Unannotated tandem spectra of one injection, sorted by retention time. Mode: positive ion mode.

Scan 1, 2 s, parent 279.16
57.0706 65
78.0550 30
149.0235 1000
193.1536 31

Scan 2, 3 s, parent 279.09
57.0707 54
71.9947 39
75.9632 38
113.1168 45
132.8402 48
149.0232 1000
219.0577 82
279.0933 363

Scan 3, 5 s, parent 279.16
55.8956 49
149.0234 1000
158.0285 58

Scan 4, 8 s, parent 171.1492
72.0451 871
83.0860 104
89.0714 1000
157.2070 61
171.1493 753

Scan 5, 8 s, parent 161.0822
54.0346 115
68.0502 289
92.0499 74
93.0453 457
95.0610 236
96.0449 86
105.0706 96
111.0560 64
119.0606 125
120.0558 638
121.0637 275
133.1006 56
134.0716 148
161.0825 1000

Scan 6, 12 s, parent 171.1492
72.0450 754
83.0859 197
89.0714 1000
105.1402 44
171.1490 802

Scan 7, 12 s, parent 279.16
57.0705 64
64.0243 108
64.0279 588
75.9948 42
149.0234 1000
150.0273 61
219.0586 46

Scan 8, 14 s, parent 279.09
51.6414 38
51.8483 48
61.2323 38
64.1136 40
65.2100 120
65.2136 98
92.7263 39
149.0234 1000
180.4626 53
279.0938 307

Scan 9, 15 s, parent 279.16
57.0706 62
71.0061 34
71.0861 47
149.0233 1000

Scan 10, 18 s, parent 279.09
57.0705 81
145.8552 44
149.0232 1000
150.0269 49
152.9922 41
279.0929 237

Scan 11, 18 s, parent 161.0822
54.0346 89
61.9524 53
67.0298 57
68.0502 337
69.0454 94
70.0294 56
79.0299 119
93.0452 788
94.0530 61
95.0608 306
96.0447 269
105.0704 90
108.0559 64
119.0611 250
120.0561 932
121.0636 363
134.0716 235
161.0827 1000

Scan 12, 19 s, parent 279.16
57.0704 42
149.0234 1000
171.8225 39
218.0523 39

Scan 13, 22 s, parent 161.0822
54.0344 79
68.0501 571
69.0452 72
79.0296 133
92.0497 105
93.0452 884
94.0404 70
95.0607 150
96.0447 284
105.0697 72
111.0549 92
119.0607 153
120.0559 1000
121.0636 144
134.0712 280
141.8420 56
161.0825 874

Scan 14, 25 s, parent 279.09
57.0705 51
83.0864 54
149.0235 1000
219.0567 62
279.0923 249

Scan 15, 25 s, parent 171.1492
72.0450 728
83.0862 102
89.0715 1000
140.1438 51
171.1494 683

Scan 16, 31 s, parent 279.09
57.0704 75
71.0861 40
74.9280 40
101.0283 39
147.1295 40
149.0233 1000
219.0578 78
279.0929 321

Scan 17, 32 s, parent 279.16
71.0863 61
81.9187 42
149.0235 1000
149.0536 34

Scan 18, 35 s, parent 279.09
57.0705 40
137.1676 43
149.0233 1000
201.0456 41
219.0587 58
279.0932 312

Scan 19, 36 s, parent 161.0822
54.0345 118
66.0346 118
68.0502 494
72.0439 53
79.0297 58
92.0501 94
93.0453 811
95.0609 147
96.0448 307
108.0556 65
111.0556 110
119.0602 91
120.0558 916
121.0637 339
134.0708 108
151.0078 55
161.0824 1000

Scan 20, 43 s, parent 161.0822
67.0081 61
67.0296 87
68.0500 312
69.0454 60
79.0296 68
92.0500 56
93.0453 567
95.0607 109
96.0447 287
105.0706 73
111.0556 70
119.0609 114
119.0854 70
120.0558 755
121.0635 347
134.0717 177
161.0824 1000

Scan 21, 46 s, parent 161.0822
54.0344 82
68.0501 383
93.0453 502
95.0607 144
96.0447 84
108.0560 72
111.0556 65
119.0606 136
120.0558 806
121.0636 260
134.0714 227
136.0500 71
161.0823 1000

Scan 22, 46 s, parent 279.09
57.0707 41
77.9814 35
149.0234 1000
219.0571 61
279.0933 249

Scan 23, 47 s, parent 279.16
57.0705 53
149.0233 1000
171.2132 41
191.9060 43

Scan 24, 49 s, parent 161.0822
54.0343 54
67.0294 75
68.0498 216
69.0451 45
79.0293 153
92.0495 60
93.0448 371
95.0603 111
96.0444 129
107.0602 48
108.0554 45
111.0551 42
119.0601 99
120.0553 656
121.0632 486
134.0708 265
135.0656 63
161.0815 1000

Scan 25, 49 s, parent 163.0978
54.0343 1000
81.0449 829
82.0527 50
95.0603 56
97.0761 29
98.0711 25
113.9633 29
120.0554 23
121.0631 101
121.0757 37
122.0709 667
123.0797 51
136.0863 152
140.0812 67
146.0706 38
163.0970 614

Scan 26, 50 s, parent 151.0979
67.0296 69
68.0331 39
68.0500 110
69.0452 187
82.0655 38
83.0608 79
84.0560 49
93.0452 30
95.0607 30
97.0763 37
109.0765 145
110.0715 394
110.0835 74
111.0793 919
123.0918 33
124.0869 146
134.0712 92
151.0975 1000

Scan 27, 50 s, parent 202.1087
68.0500 25
79.0295 45
92.0499 21
93.0451 50
119.0605 31
120.0557 159
121.0639 49
134.0712 42
161.0820 1000
162.0884 50
175.0975 25
179.0927 57
202.1085 144

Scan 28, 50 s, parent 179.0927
56.0138 941
68.0500 64
95.0606 272
96.0560 50
97.0399 517
97.0765 39
110.0715 127
111.0794 31
111.0916 40
112.0876 45
120.0557 66
136.0868 187
137.0820 1000
137.1071 47
138.1020 89
161.0821 52
162.1024 64
179.0926 252

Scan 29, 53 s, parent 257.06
61.0113 40
89.9403 38
90.9482 25
134.9561 1000
135.9569 31
150.9510 526
152.9666 241
168.9617 81
178.9458 431
196.9565 208
257.0629 26

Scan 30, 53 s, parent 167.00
61.0113 276
62.9905 82
72.9376 82
78.0140 159
79.0217 445
90.9481 116
114.9864 90
115.9643 89
116.9092 124
120.0810 166
134.9198 738
139.0003 177
141.0161 164
142.9669 552
143.9670 133
150.9509 134
152.9303 221
157.0109 1000

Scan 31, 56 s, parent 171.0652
65.0393 58
72.0449 91
83.0496 68
83.0859 28
89.0714 122
89.9405 37
93.0339 65
109.0285 40
111.0443 547
121.0397 61
127.0391 44
130.9664 84
139.0389 1000
140.0423 36
148.9770 82
153.0182 46
155.0338 80
171.0651 55

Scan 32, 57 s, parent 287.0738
61.0112 67
153.0183 106
181.9663 44
183.1696 45
192.9610 54
199.9761 43
287.0734 1000

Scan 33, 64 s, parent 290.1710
84.0812 14
102.0916 99
120.1020 143
128.0819 63
138.1024 38
146.0815 58
170.0922 39
171.0766 46
182.0926 32
192.1492 127
194.1286 38
200.1028 83
212.1392 235
230.1497 307
243.9667 11
254.1493 117
272.1604 252
290.1707 1000

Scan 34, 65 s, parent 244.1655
57.0454 19
69.0453 15
70.0657 16
82.0656 39
84.0560 15
84.0812 26
109.0762 12
124.0870 16
138.1025 24
142.0974 37
154.0974 415
155.1008 15
168.1131 29
194.1284 13
208.1443 31
226.1548 287
227.1578 20
244.1653 1000

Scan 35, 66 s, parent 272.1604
79.0219 22
90.9482 23
105.9174 33
110.0716 77
128.0820 356
129.0856 31
133.9485 30
135.9277 25
142.0976 28
146.0811 30
151.9589 41
170.0924 1000
171.0962 145
188.1030 472
189.1066 75
195.9487 39
212.1393 58
272.1604 280

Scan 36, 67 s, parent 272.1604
110.0717 64
128.0820 342
142.0976 21
146.0813 34
170.0924 1000
171.0966 29
188.1029 490
189.1059 25
212.1390 73
272.1603 375

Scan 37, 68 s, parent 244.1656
57.0453 20
70.0657 16
82.0656 36
84.0560 19
84.0813 29
102.0914 9
109.0762 14
124.0868 20
138.1025 16
142.0976 33
154.0974 396
155.1005 19
166.9953 19
168.1128 28
208.1447 29
226.1547 286
227.1578 28
244.1654 1000

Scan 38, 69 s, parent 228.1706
84.0812 35
126.1027 35
138.1025 460
139.1063 20
152.1182 11
192.1494 42
210.1600 244
211.1631 20
228.1705 1000

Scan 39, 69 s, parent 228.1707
84.0812 44
126.1026 48
138.1025 570
139.1063 66
192.1494 52
193.1528 12
210.1599 271
211.1633 58
228.1705 1000

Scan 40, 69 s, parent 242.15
69.0705 843
84.9601 260
86.0605 45
100.0509 64
102.0916 127
114.0664 401
123.1169 46
156.0767 1000
157.0800 44
162.9729 79
163.9765 23
164.9693 25
174.0873 175
180.9837 83
181.9984 33
182.9803 47
184.1076 21
242.1492 87

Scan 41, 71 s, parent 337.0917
131.0493 512
169.0639 237
187.0388 704
189.0549 280
191.0701 1000
197.0592 311
204.0416 677
215.0702 325
217.0496 324
218.0566 261
219.0653 491
231.0640 229
245.0446 500
245.0806 229
260.0676 579
262.0468 549
275.0905 200
277.0702 681

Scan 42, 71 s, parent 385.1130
151.0392 252
165.0550 220
175.0389 342
180.0777 301
181.0495 1000
187.0392 235
189.0542 224
191.0702 327
207.0653 873
208.0725 485
215.0699 133
217.0491 661
218.0542 248
219.0654 212
235.0600 128
260.0679 486
275.0910 392
327.0652 226

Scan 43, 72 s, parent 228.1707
60.0562 16
61.0112 39
69.0703 30
72.0812 11
83.0495 18
84.0813 46
126.1025 17
138.1025 456
145.0977 12
150.9507 51
152.1185 13
160.1079 18
167.0699 30
168.9617 14
192.1495 65
196.1075 27
210.1599 249
228.1705 1000

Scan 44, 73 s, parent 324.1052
69.1007 18
162.0521 21
163.0390 331
228.9283 84
245.9308 68
246.9394 30
263.9411 21
324.1051 1000

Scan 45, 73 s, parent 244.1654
69.0705 332
72.0814 182
85.0653 128
100.0509 294
113.0599 85
114.0915 897
115.0950 122
116.0706 68
131.1183 85
140.0818 1000
142.0974 569
154.0974 99
158.0925 200
166.9951 95
176.1029 511
208.1449 164
226.1548 672
244.1654 953

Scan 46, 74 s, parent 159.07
55.9351 798
57.0342 137
72.9377 139
78.9975 95
88.9689 131
90.9481 200
97.0080 161
106.9922 402
107.9507 150
113.9639 106
114.9717 103
117.9349 75
125.0026 437
125.9611 90
128.9508 1000
135.9453 479
146.9612 289
153.9558 173

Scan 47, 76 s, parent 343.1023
69.0341 50
81.0341 171
85.0289 73
97.0287 24
99.0443 21
109.0287 54
123.0437 32
140.0468 115
151.0390 24
155.0703 63
171.0648 21
181.0494 1000
182.0527 45

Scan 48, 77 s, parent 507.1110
177.0155 93
192.0029 52
192.0391 1000
193.0462 154
337.0517 60
476.0924 64
507.1098 187

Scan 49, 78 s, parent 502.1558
69.0340 29
81.0340 34
97.0289 55
109.0289 47
127.0391 97
128.9830 25
153.0183 1000
154.0209 31
171.0285 123
205.1863 24
219.8230 23
279.8313 23
297.0602 31
360.4412 34

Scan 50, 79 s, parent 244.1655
69.0703 29
72.0813 235
83.0497 101
88.9529 25
114.0915 50
117.0546 20
126.1026 20
142.0975 763
154.0975 73
157.0111 48
166.9953 133
180.1495 71
185.0061 99
198.1601 57
208.1444 230
226.1548 1000
227.1577 62
244.1655 558

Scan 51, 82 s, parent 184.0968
58.0294 27
60.0451 196
69.0705 1000
70.0738 23
71.0861 39
86.0241 192
95.0495 48
97.0652 61
123.0442 51
138.0914 73
156.1021 51
184.0967 251

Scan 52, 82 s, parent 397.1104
64.9380 49
177.0165 60
192.0392 1000
193.0468 182
227.0523 68
255.0188 201
273.0294 187
281.0345 35
283.0137 139
366.0917 100
397.1094 253

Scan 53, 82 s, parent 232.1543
55.0550 61
69.0705 39
83.0498 23
96.0811 44
101.0601 43
114.0916 1000
115.0543 21
115.0756 40
115.0947 34
132.1020 176
203.0702 29
214.1436 260
215.1474 20

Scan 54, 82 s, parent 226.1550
69.0705 873
83.0497 135
84.0561 883
88.0760 83
99.0555 169
100.0873 168
100.1124 242
128.0819 437
141.0657 86
142.0975 302
149.0596 95
152.1183 360
158.0923 1000
166.0076 107
167.0038 121
167.0702 437
177.0546 97
226.1549 978

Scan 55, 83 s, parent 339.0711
63.9023 26
147.0440 123
163.0389 299
177.0180 34
177.0540 28
203.0338 1000
204.0372 64
205.0494 46
215.0336 43
229.0499 34
231.0286 111
233.0438 28
261.0391 49
279.0498 47

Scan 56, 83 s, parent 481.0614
69.0340 254
81.0340 1000
85.0288 109
97.0288 84
99.0445 98
109.0287 651
127.0391 134
219.0286 164
235.0235 513
245.0077 177
247.0234 90
263.0186 224
273.0028 218
275.0181 232
291.0124 94
300.9980 96
319.0085 121
337.0185 533

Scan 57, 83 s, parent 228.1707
57.0454 46
63.9005 26
69.0705 36
82.0656 32
84.0812 68
102.0918 20
142.0975 388
152.1183 68
154.0975 936
155.1021 35
156.1130 42
178.1337 37
192.1497 20
210.1600 750
211.1634 63
228.1706 1000

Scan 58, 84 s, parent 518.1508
61.0289 30
85.0288 307
97.0286 48
127.0389 41
145.0496 28
163.0390 152
177.0179 53
203.0337 1000
204.0372 40
205.0505 43
215.0338 49
229.0506 31
231.0283 189
231.2011 27
233.0437 170
261.0389 106
279.0495 236
291.0490 46

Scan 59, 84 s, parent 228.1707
57.0454 52
69.0704 40
82.0656 36
84.0813 73
142.0975 395
143.1014 42
152.1182 68
154.0975 1000
155.1013 121
156.1134 40
178.1338 38
210.1601 704
211.1635 160
228.1706 894

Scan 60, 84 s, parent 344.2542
89.0602 65
96.0812 55
114.0916 1000
131.1181 179
133.0863 26
154.0976 27
208.1444 23
214.1438 28
226.1913 21
227.1753 364
228.1596 117
244.2019 130
326.2435 141
327.2262 129

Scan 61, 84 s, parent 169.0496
61.0113 35
79.0219 23
81.0340 64
109.0287 308
111.0083 27
111.0445 33
124.1121 37
126.0313 175
127.0393 37
134.9199 61
141.0546 1000
142.0581 38
150.9510 21
151.0391 45
154.0261 38
155.0340 86
159.0067 20
169.0496 437

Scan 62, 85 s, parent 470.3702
96.0812 208
113.1076 79
114.0916 1000
131.1180 232
209.1647 458
226.1913 219
227.1753 852
228.1594 124
228.1793 63
244.2017 498
322.2485 372
339.2751 149
340.2588 438
357.2859 550
358.2893 80
452.3594 205
453.3438 301
470.3701 514

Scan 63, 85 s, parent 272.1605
65.0723 28
69.0704 34
114.0664 1000
114.0914 47
128.0824 20
130.0611 94
142.0611 27
153.0183 25
156.0767 831
157.0800 27
170.0924 203
172.0715 23
194.1286 21
222.1234 38
227.0700 33
240.1335 42
272.1606 26

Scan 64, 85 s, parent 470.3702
96.0811 252
114.0915 1000
131.1180 180
209.1648 395
226.1910 180
227.1752 762
228.1787 168
244.2018 406
322.2488 220
323.2528 140
340.2582 270
341.2638 117
357.2857 336
358.2881 158
452.3602 110
453.3467 168
454.3463 109
470.3701 242

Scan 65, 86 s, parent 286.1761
82.0656 72
84.0561 41
84.0813 26
85.0653 91
103.0755 22
124.0869 48
127.0752 21
138.1024 19
142.0974 105
152.0818 55
154.0974 392
168.1131 87
176.1181 24
208.1443 289
226.1548 95
244.1651 33
268.1654 183
286.1758 1000

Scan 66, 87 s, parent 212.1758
69.0704 39
88.0762 32
107.0492 28
126.1028 154
138.1026 994
139.1064 43
140.0469 42
152.1072 25
155.0702 33
163.0387 24
194.1652 566
195.1696 32
212.1758 1000

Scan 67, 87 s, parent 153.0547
79.0182 128
82.0419 21
93.0341 27
95.0132 46
95.0497 22
97.0288 33
107.0132 74
110.0365 351
111.0449 48
111.9686 26
123.0084 40
125.0236 144
125.0599 1000
126.0632 37
139.0391 172
143.0339 273
153.0545 397

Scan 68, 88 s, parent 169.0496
61.0114 40
68.9978 30
79.0217 35
81.0340 84
109.0287 446
111.0444 34
124.1123 45
126.0313 203
126.1278 23
127.0391 61
134.9198 72
141.0546 1000
142.0580 30
150.9509 23
154.0262 28
155.0338 189
159.0067 26
169.0495 370

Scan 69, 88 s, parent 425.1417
51.9052 11
62.0775 11
64.0481 171
153.0190 17
227.0525 13
293.0999 115
425.1414 1000

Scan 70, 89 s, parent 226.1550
57.0454 64
69.0454 45
69.0704 60
72.0814 92
82.0656 218
84.0561 95
84.0812 90
112.0872 136
124.0871 78
142.0975 668
152.0818 73
154.0974 893
158.0920 70
167.0704 57
168.1131 62
176.1183 59
208.1445 206
226.1548 1000

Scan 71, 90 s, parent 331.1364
78.0655 15
100.0757 20
114.0914 154
214.1432 39
331.1361 1000

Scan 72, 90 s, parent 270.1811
84.0813 33
85.0653 39
109.0761 14
126.1026 77
138.1025 427
139.1056 13
152.1181 114
153.0178 35
154.0215 22
175.1231 12
192.1494 434
193.1529 24
210.1600 100
228.1705 18
252.1345 11
252.1704 159
253.1738 16
270.1809 1000

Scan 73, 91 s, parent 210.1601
82.0656 23
84.0812 92
109.0764 36
126.1026 25
138.1026 912
139.1062 44
149.0595 25
150.1028 19
167.0706 20
175.1230 30
192.1495 815
193.1528 59
210.1600 1000

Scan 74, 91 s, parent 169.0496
65.0392 56
81.0340 51
93.0339 146
109.0287 294
111.0081 26
111.0443 156
125.0598 80
126.0313 171
141.0546 1000
142.0580 33
151.0391 43
154.0261 39
169.0495 387

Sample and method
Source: Euphorbiaceae
Mass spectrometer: Q-Exactive Plus
Study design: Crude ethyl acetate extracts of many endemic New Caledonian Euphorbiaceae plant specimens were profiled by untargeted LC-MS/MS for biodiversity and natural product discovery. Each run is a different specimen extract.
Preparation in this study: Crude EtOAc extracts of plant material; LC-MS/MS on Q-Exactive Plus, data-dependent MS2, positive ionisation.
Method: Q-Exactive Plus, ddMS2, positive mode
Extract: ethyl acetate
Material: plant crude extract
Setting: New Caledonia
Study: New Caledonian Euphorbiaceae part2
